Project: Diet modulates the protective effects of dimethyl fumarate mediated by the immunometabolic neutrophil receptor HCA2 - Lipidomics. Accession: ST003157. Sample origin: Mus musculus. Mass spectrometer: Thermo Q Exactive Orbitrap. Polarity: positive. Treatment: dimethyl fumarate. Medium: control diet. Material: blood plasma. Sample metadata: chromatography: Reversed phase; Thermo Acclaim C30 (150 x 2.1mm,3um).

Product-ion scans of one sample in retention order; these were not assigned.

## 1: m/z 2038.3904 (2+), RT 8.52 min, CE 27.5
645.4879 100
828.5547 75
769.4810 64
646.4911 37
829.5585 31
770.4830 26
623.5043 10
647.4965 7
830.5647 6
771.4860 5
624.5073 4
820.5944 3
513.2405 3
1634.1320 2

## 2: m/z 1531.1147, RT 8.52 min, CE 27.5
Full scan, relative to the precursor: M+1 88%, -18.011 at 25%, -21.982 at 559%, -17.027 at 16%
542.4921 100
666.4855 79
645.4880 61
146.9820 27
725.5598 24
769.4813 24
828.5583 11
623.5005 6
666.3763 4
198.0892 4
223.7890 3
184.0749 2
214.9159 2
294.6175 2

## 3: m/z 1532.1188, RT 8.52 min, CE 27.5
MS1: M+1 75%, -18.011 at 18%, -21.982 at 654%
542.4925 100
666.4855 79
645.4880 61
543.4957 52
667.4888 46
646.4910 40
146.9823 32
769.4791 26
725.5569 21
726.5614 14
829.5517 12
770.4838 12
828.5474 11
198.0894 8

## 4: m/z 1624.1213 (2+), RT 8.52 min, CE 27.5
645.4879 100
828.5555 52
769.4789 50
646.4928 39
829.5605 24
806.5725 21
770.4845 20
550.3314 14
478.3302 8
623.5073 8
807.5803 8
647.4943 8
624.5097 6
1990.3711 6

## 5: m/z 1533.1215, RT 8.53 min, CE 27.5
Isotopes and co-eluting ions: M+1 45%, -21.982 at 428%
542.4917 100
543.4947 81
667.4891 60
666.4842 58
645.4892 52
146.9824 48
646.4918 47
544.5035 28
726.5585 24
184.0736 24
770.4807 24
829.5432 20
769.4738 17
725.5504 16

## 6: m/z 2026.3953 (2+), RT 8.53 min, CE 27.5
645.4882 100
828.5540 99
769.4770 66
646.4884 40
829.5574 35
770.4859 21
854.5698 20
671.5048 20
806.5770 16
672.5099 13
795.4922 13
855.5726 12
666.4849 12
2564.7551 10

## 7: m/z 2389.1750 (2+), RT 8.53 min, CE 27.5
828.5558 100
645.4880 83
769.4824 70
829.5550 38
646.4937 24
725.5573 23
666.4883 20
770.4872 19
542.4926 18
4586.1191 11
3253.1855 11
758.9186 8
569.6310 8
516.5010 8

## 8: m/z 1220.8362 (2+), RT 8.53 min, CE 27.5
184.0739 100
645.4852 68
769.4858 36
828.5552 20
646.4911 19
770.4843 17
797.9604 14
1300.0012 12
555.1798 12
304.7226 10
355.3846 9
356.8951 9
276.2856 9
171.9915 7

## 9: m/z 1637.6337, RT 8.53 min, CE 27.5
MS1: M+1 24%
184.0739 100
646.4907 8
645.4872 7
647.4958 5
146.9821 3
125.0001 3
198.0894 3
770.4840 2
769.4761 2

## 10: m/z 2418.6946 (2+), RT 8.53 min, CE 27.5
828.5533 100
645.4891 95
806.5712 93
646.4928 90
829.5610 71
769.4816 68
807.5768 55
671.5063 46
725.5646 36
770.4907 33
855.5782 28
666.4898 27
1061.5027 27
647.5005 26

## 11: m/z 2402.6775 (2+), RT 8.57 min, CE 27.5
645.4877 100
828.5556 94
769.4747 65
666.4837 43
671.5029 41
725.5587 35
646.4937 35
829.5592 30
770.4818 24
854.5632 20
795.4943 20
542.4960 17
3701.8154 16
4666.3950 15

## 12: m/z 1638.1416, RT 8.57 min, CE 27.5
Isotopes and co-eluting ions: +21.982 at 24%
184.0740 100
125.0002 3
806.5720 2
